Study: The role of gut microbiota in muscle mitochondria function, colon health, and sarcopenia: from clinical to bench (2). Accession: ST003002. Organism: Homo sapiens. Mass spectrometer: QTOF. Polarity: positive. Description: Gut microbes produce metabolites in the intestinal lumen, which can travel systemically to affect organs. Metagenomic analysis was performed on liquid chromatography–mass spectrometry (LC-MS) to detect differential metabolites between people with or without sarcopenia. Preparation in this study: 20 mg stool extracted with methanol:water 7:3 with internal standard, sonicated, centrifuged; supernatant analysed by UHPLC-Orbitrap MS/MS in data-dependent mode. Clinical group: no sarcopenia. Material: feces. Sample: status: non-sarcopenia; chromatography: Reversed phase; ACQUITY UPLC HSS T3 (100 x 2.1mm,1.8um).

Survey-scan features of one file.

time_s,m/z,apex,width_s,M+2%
58,131.118,9.1e2,2,-
58,74.097,8.9e2,3,-
58,116.107,7.5e2,3,-
58,51.477,7.4e2,12,-
58,179.964,7.2e2,6,-
58,206.165,5.2e2,2,-
58,230.959,4.6e2,14,-
58,409.963,2.9e2,5,-
58,138.000,7.1e2,12,-
58,135.092,5.8e2,4,-
58,163.986,4.5e2,6,-
58,182.081,4.1e2,3,-
58,50.973,3.1e2,7,-
58,193.965,2.7e2,4,-
59,125.072,4.8e2,2,-
59,150.059,3.8e2,5,-
59,308.974,3.0e2,8,-
59,247.129,2.9e2,4,-
59,329.988,1.2e3,8,-
59,144.988,1.1e3,8,-
59,113.030,6.8e2,2,-
59,55.055,6.1e2,3,-
59,99.991,3.9e2,7,-
59,91.481,3.9e2,11,-
60,130.086,1.0e3,8,-
60,259.140,8.7e2,2,-
60,65.994,7.4e2,11,-
60,159.113,5.7e2,4,-
60,223.022,4.2e2,5,-
60,227.114,4.2e2,2,-
60,62.019,3.8e2,8,-
60,102.092,3.7e2,2,-
60,249.979,3.5e2,5,-
60,187.108,3.2e2,3,-
60,84.045,3.1e2,4,-
60,61.011,1.1e3,10,-
60,209.964,1.0e3,8,-
60,112.087,8.9e2,11,-
60,194.962,8.1e2,11,-
60,148.972,3.7e2,7,-
